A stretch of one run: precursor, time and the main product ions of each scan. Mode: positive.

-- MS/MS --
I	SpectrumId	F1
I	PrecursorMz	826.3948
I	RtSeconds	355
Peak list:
808.389; 10
581.307; 9
580.307; 9
448.119; 19
430.111; 34
412.100; 33
368.148; 9
362.274; 24
361.271; 100
359.253; 9
352.077; 12
350.143; 11
268.060; 9
220.037; 34

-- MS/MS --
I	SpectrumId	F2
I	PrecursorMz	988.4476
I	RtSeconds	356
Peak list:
988.444; 13
664.340; 8
628.320; 25
611.310; 14
610.316; 26
592.298; 8
582.327; 10
581.301; 47
580.301; 100
512.202; 10
503.288; 9
502.299; 16
361.277; 30
152.073; 31

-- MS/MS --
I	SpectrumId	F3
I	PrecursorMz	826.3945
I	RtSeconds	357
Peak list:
808.392; 7
581.296; 7
580.301; 16
448.121; 15
430.109; 16
412.097; 15
362.273; 33
361.270; 100
332.134; 8
286.071; 9
250.044; 7
220.037; 34
203.175; 10
152.071; 15

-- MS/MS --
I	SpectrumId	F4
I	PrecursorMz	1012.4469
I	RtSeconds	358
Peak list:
1012.461; 25
832.389; 11
796.360; 12
688.342; 11
670.330; 15
652.331; 13
634.315; 40
605.307; 46
605.255; 11
604.301; 100
586.287; 13
526.283; 17
385.271; 26
152.077; 12

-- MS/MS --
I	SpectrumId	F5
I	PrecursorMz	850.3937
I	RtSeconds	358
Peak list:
848.385; 5
808.011; 6
634.304; 6
604.305; 13
488.119; 9
466.140; 6
448.116; 9
430.111; 10
386.275; 19
385.271; 100
368.146; 6
350.142; 7
286.070; 7
220.032; 12

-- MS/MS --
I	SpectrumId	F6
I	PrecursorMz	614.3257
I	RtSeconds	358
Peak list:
531.287; 7
530.285; 32
312.263; 17
311.255; 100
294.070; 7
220.037; 13
206.105; 13
188.092; 66
170.077; 8
152.073; 27
140.073; 14
134.063; 7
122.063; 14
106.069; 7

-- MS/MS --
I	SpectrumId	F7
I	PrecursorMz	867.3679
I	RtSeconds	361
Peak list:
684.291; 7
564.306; 7
455.167; 11
454.174; 33
453.168; 100
438.195; 7
437.181; 12
390.127; 5
361.263; 13
240.094; 6
211.087; 5
196.055; 5
166.053; 6
98.100; 5

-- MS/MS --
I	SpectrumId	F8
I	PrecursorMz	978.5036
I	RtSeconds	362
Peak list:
566.319; 9
565.308; 27
564.307; 100
542.332; 8
518.095; 5
506.231; 9
505.237; 28
247.241; 6
243.118; 5
214.151; 5
209.990; 5
201.127; 4
184.075; 5
146.987; 9

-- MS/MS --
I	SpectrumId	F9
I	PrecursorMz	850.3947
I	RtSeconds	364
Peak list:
832.384; 11
814.386; 15
634.312; 19
605.301; 35
604.304; 100
586.292; 22
438.198; 19
437.193; 37
386.275; 19
385.275; 88
368.151; 13
350.145; 19
332.132; 13
152.073; 15

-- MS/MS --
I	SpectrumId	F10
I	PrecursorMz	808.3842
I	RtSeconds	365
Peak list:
430.110; 10
414.118; 7
412.099; 8
363.276; 8
362.271; 8
361.272; 100
296.110; 17
268.063; 23
221.040; 8
220.038; 29
188.090; 7
184.074; 12
152.075; 10
105.075; 8

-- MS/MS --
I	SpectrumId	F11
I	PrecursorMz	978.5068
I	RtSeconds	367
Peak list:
566.301; 8
565.305; 25
564.304; 100
542.322; 8
507.240; 4
505.230; 18
437.194; 3
434.267; 3
184.081; 4
135.004; 4
110.077; 3
105.111; 4
104.111; 16
84.046; 4

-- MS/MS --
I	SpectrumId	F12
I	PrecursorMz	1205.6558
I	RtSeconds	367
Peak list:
1164.958; 3
1142.236; 3
664.340; 4
564.304; 7
544.337; 9
543.328; 35
542.323; 100
540.312; 8
519.303; 3
518.324; 17
516.314; 5
341.142; 2
184.074; 5
104.107; 4

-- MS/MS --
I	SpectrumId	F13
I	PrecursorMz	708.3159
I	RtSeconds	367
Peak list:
505.230; 15
407.253; 9
385.276; 11
361.270; 10
327.058; 9
326.059; 100
308.046; 20
291.050; 10
290.038; 59
228.086; 12
206.020; 32
184.072; 19
166.052; 22
164.010; 11

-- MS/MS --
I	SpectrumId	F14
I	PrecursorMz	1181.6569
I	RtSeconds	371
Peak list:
1039.510; 2
708.302; 3
543.338; 3
519.310; 4
518.321; 8
517.302; 18
516.304; 65
497.351; 3
496.328; 8
495.326; 30
494.322; 100
188.096; 2
184.073; 6
104.109; 7

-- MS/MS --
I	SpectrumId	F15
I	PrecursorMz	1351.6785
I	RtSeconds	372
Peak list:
1351.674; 5
710.330; 5
690.353; 12
689.346; 39
688.343; 100
687.321; 7
686.327; 30
670.334; 5
666.348; 8
665.348; 30
664.342; 91
652.339; 4
646.331; 11
628.323; 8

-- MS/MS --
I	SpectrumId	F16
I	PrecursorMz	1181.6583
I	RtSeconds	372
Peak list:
708.303; 2
689.344; 3
688.326; 3
664.385; 2
542.331; 3
518.314; 4
517.305; 9
516.309; 34
496.318; 6
495.330; 18
494.320; 100
493.160; 2
184.080; 4
104.109; 5

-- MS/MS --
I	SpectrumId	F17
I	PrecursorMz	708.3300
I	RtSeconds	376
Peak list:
548.274; 12
506.232; 17
505.229; 34
487.217; 10
362.273; 26
361.273; 74
290.040; 12
264.021; 10
232.080; 38
214.071; 100
203.182; 11
196.060; 30
184.072; 14
166.051; 67

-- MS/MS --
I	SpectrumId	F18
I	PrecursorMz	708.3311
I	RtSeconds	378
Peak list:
624.281; 8
505.233; 8
362.271; 17
361.272; 59
232.084; 24
216.080; 7
214.072; 82
203.180; 12
196.060; 53
186.076; 8
184.075; 31
178.049; 9
167.055; 10
166.051; 100

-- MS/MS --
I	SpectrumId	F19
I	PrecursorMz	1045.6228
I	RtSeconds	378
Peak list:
568.333; 6
566.323; 10
546.345; 7
545.339; 10
544.333; 31
543.317; 5
542.327; 7
523.346; 3
522.347; 9
521.341; 22
520.338; 61
186.070; 3
185.075; 14
184.074; 100

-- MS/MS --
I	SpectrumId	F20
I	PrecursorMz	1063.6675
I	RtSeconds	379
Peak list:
1063.672; 19
590.322; 5
568.339; 4
566.323; 3
545.342; 18
544.338; 55
543.323; 3
542.319; 11
522.347; 4
521.340; 18
520.337; 75
185.078; 8
184.075; 100
104.112; 3

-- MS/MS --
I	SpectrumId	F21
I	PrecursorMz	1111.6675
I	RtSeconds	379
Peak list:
1111.671; 48
1109.661; 12
591.325; 6
590.320; 17
570.342; 6
569.340; 36
568.337; 98
567.323; 14
566.320; 46
545.342; 36
544.337; 100
542.318; 16
185.077; 8
184.074; 98

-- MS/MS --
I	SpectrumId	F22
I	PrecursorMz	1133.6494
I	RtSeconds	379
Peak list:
1133.658; 18
592.320; 3
591.324; 20
590.321; 54
570.347; 4
569.341; 26
568.338; 100
567.327; 16
566.321; 52
544.335; 4
531.244; 6
520.335; 4
507.247; 5
184.075; 48

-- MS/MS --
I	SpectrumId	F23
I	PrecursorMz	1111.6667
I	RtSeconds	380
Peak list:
1111.676; 22
1109.647; 15
591.322; 13
590.322; 41
570.341; 8
569.337; 26
568.337; 80
567.326; 15
566.321; 56
545.340; 21
544.339; 69
543.328; 9
542.320; 37
184.074; 100

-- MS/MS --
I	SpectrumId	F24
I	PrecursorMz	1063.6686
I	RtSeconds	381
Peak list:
1063.677; 29
1061.652; 11
590.321; 12
566.317; 20
545.339; 15
544.337; 61
543.321; 18
542.322; 74
521.338; 21
520.337; 75
483.247; 14
185.073; 5
184.074; 100
104.112; 15

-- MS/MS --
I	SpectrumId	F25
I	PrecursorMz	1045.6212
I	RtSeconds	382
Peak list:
1042.679; 2
1041.673; 5
1040.680; 2
545.340; 3
544.335; 10
543.320; 4
542.320; 11
523.350; 3
522.342; 13
521.341; 42
520.338; 100
502.329; 2
184.074; 9
104.112; 5

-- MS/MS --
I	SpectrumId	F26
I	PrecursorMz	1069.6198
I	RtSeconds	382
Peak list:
1065.677; 15
569.344; 16
568.337; 65
566.320; 11
546.343; 18
545.338; 51
544.336; 100
543.323; 16
542.320; 49
522.342; 14
521.340; 57
520.336; 81
184.074; 32
104.110; 14

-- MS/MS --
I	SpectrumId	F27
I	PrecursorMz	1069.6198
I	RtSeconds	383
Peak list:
1066.686; 8
1065.683; 16
569.336; 20
568.335; 61
547.348; 9
546.343; 23
545.340; 51
544.335; 100
542.313; 8
522.342; 20
521.339; 36
520.335; 49
184.073; 24
104.112; 17

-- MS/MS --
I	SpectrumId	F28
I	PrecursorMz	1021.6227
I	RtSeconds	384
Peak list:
590.308; 7
566.325; 10
545.336; 7
544.336; 29
544.285; 5
542.326; 7
522.350; 5
521.338; 42
520.338; 100
520.276; 4
337.270; 5
184.073; 10
105.115; 5
104.111; 10

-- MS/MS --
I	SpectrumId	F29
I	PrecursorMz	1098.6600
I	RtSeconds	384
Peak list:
1087.666; 27
1085.662; 18
1063.663; 13
590.312; 26
570.346; 13
569.337; 70
568.334; 100
567.315; 20
566.319; 67
545.340; 35
544.342; 42
542.317; 35
520.341; 37
104.110; 15

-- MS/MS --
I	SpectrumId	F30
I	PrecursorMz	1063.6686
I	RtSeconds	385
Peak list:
1063.673; 39
623.436; 3
566.321; 2
546.345; 5
545.340; 28
544.337; 81
543.325; 4
542.320; 11
522.347; 5
521.339; 24
520.336; 100
502.325; 3
184.074; 16
104.111; 9

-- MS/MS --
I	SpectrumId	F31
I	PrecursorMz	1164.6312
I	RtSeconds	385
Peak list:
616.344; 5
590.323; 19
568.335; 15
566.314; 12
546.342; 6
546.279; 7
545.340; 33
544.336; 100
543.329; 9
542.317; 35
521.343; 4
520.347; 13
184.076; 6
104.112; 7

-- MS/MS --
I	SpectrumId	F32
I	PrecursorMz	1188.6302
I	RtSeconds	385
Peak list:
591.315; 5
590.323; 13
570.344; 8
570.283; 5
569.345; 43
568.339; 100
567.329; 19
566.316; 47
545.339; 10
544.337; 29
542.317; 9
520.342; 11
184.074; 15
104.109; 20

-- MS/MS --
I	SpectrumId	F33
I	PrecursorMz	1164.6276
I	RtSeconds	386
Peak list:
590.324; 33
568.343; 11
567.324; 6
566.317; 15
546.333; 7
546.281; 11
545.345; 34
544.342; 100
543.329; 12
542.320; 44
520.337; 15
483.249; 7
184.076; 9
104.111; 15

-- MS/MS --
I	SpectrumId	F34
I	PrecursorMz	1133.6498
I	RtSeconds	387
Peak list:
1133.658; 17
591.325; 35
590.321; 100
569.342; 18
568.338; 77
567.320; 35
566.321; 76
543.321; 12
542.324; 32
531.255; 10
520.335; 31
518.326; 11
184.074; 32
104.110; 41

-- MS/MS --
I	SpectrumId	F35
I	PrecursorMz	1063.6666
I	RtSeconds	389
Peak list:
1063.678; 18
1061.658; 13
568.336; 60
566.315; 34
545.342; 14
544.339; 31
542.322; 26
520.334; 42
519.323; 13
518.317; 54
497.338; 25
496.339; 71
184.074; 100
104.112; 30

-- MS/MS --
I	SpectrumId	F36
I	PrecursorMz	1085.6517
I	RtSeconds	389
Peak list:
1085.659; 29
591.317; 23
590.314; 51
568.336; 17
567.321; 23
566.319; 43
544.339; 71
542.323; 37
521.342; 31
520.328; 52
519.321; 19
518.317; 100
184.074; 18
104.109; 41

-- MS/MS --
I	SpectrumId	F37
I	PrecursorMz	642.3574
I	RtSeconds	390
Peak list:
558.321; 24
540.303; 12
340.293; 28
339.288; 100
294.073; 11
283.022; 6
220.038; 13
206.103; 10
188.092; 45
170.082; 8
152.074; 25
140.075; 9
122.063; 16
106.069; 5

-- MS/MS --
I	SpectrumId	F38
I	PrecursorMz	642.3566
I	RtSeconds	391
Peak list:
558.314; 18
540.307; 7
340.291; 23
339.288; 100
294.072; 8
283.017; 16
220.038; 9
206.104; 15
189.096; 8
188.092; 42
170.084; 7
152.072; 15
140.074; 13
122.063; 10

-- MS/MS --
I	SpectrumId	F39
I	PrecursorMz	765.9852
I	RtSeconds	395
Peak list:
520.324; 7
519.323; 26
518.319; 100
496.336; 11
459.247; 13
105.113; 3
104.111; 14

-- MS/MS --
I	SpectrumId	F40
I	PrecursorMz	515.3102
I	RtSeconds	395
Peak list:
460.250; 8
459.246; 100
313.274; 6
146.984; 8
104.111; 41

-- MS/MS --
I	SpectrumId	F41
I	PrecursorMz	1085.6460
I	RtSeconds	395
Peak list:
1013.641; 10
592.326; 9
591.333; 9
590.330; 9
568.337; 6
544.351; 6
542.330; 7
520.334; 15
519.323; 26
518.319; 100
497.335; 10
496.338; 38
459.243; 13
104.111; 37

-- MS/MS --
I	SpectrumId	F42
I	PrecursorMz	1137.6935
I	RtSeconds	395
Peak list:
1098.627; 2
1013.656; 3
569.326; 2
568.332; 8
546.342; 3
519.325; 11
518.320; 53
498.343; 6
497.340; 17
496.339; 100
459.230; 3
184.081; 2
104.112; 15

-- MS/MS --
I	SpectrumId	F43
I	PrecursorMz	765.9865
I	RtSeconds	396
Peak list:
626.520; 3
625.510; 6
545.333; 4
520.337; 4
519.320; 32
518.318; 100
518.220; 3
497.338; 3
496.342; 7
460.242; 4
459.244; 15
104.109; 16

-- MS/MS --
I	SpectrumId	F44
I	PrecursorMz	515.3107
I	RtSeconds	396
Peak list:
460.250; 8
459.244; 100
313.272; 9
146.983; 8
104.111; 34

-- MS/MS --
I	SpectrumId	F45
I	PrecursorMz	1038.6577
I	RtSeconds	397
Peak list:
1013.629; 6
568.348; 9
546.628; 6
546.358; 28
545.343; 8
544.341; 31
542.324; 11
520.336; 7
519.322; 21
518.317; 100
511.360; 8
497.343; 30
496.336; 80
104.112; 27

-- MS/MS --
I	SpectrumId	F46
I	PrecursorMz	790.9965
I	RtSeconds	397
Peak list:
651.526; 5
605.551; 7
569.341; 8
568.335; 17
566.308; 6
544.337; 27
519.320; 34
518.317; 100
508.252; 6
459.240; 10
395.094; 5
191.128; 4
184.074; 21
104.112; 18

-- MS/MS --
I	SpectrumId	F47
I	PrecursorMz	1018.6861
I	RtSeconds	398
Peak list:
1018.680; 23
1015.670; 9
1014.647; 6
523.352; 20
522.353; 79
521.336; 10
520.327; 14
519.323; 36
518.320; 49
497.340; 37
496.335; 100
460.248; 12
184.074; 53
104.111; 13

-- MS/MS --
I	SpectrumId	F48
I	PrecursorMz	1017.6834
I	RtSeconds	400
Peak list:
568.330; 8
544.330; 24
523.358; 26
522.356; 75
522.302; 12
520.342; 29
519.321; 17
518.319; 68
498.345; 11
497.335; 32
496.338; 100
459.243; 12
184.075; 67
104.111; 28

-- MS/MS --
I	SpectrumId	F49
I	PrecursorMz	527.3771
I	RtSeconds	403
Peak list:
524.362; 12
340.286; 8
339.289; 6
242.144; 5
228.981; 5
197.127; 6
186.080; 28
185.077; 40
184.075; 100
175.147; 6
125.001; 7
105.114; 10
104.112; 25
101.075; 7

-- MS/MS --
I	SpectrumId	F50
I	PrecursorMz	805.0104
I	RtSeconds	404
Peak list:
788.408; 4
560.336; 4
546.343; 7
545.339; 34
544.336; 100
523.356; 4
522.347; 6
518.301; 4
496.361; 3
486.261; 3
485.255; 14
370.294; 3
184.073; 19
104.112; 23

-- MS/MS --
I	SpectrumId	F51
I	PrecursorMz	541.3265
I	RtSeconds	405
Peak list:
486.267; 10
485.263; 100
483.244; 2
339.290; 4
184.075; 16
146.985; 9
104.111; 45
86.103; 2

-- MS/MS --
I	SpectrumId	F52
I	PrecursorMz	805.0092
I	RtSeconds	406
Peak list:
753.404; 5
560.336; 5
546.313; 5
545.339; 33
544.336; 100
522.350; 10
519.332; 6
518.312; 5
485.259; 8
214.147; 5
184.074; 30
104.112; 27

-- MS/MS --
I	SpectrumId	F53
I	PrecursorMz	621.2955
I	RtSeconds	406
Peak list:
619.344; 30
540.004; 100
485.276; 36
477.987; 43
459.240; 33
393.962; 44
363.293; 59
361.276; 46
339.293; 31
300.016; 31
283.017; 54
184.076; 45
105.073; 46
93.075; 38

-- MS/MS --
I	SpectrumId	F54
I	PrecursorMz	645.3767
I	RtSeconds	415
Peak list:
561.339; 9
560.334; 26
542.327; 13
342.306; 24
341.304; 100
294.071; 8
283.016; 6
220.038; 12
206.102; 14
188.092; 45
152.075; 16
140.075; 10
134.063; 5
122.063; 10

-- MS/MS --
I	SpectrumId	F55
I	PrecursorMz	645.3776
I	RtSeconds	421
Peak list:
561.329; 10
560.328; 15
543.334; 8
542.334; 14
342.308; 22
341.303; 100
294.094; 9
283.018; 16
265.010; 9
188.094; 49
152.074; 8
140.072; 12
122.062; 10
110.060; 7

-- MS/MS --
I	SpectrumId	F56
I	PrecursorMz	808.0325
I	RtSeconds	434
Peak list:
714.279; 3
690.269; 2
648.304; 3
548.374; 5
547.355; 22
546.351; 100
546.263; 4
526.327; 2
488.274; 3
487.279; 10
487.228; 3
185.071; 3
184.074; 34
104.113; 15

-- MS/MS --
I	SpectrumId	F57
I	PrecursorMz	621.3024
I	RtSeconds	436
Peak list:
540.001; 100
487.292; 25
477.993; 48
475.993; 45
443.253; 37
361.266; 33
351.960; 38
343.297; 26
341.306; 75
287.236; 36
283.015; 86
261.040; 28
203.184; 29
184.075; 29

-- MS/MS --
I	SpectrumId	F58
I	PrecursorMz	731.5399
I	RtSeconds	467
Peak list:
379.280; 2
378.270; 28
377.262; 100
377.190; 2
184.075; 36

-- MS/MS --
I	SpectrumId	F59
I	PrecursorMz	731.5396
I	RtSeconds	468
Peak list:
444.237; 4
403.292; 4
378.269; 26
377.264; 91
376.263; 4
280.275; 4
255.080; 4
211.133; 4
209.055; 4
195.092; 5
185.076; 4
184.076; 100
135.005; 6
131.087; 4

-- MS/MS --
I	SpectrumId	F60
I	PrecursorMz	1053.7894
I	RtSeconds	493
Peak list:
778.556; 6
727.568; 15
726.548; 36
725.552; 100
724.551; 6
723.533; 5
667.487; 7
667.456; 6
666.475; 25
663.364; 5
659.239; 5
373.215; 7
185.116; 5

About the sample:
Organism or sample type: Mus musculus
Acquired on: maXis 4G
Sample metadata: material: liver; treatment: taurocholic acid gavage; extract: methanol-water (7:3)
Study: Bile acids gavage experiment
MassIVE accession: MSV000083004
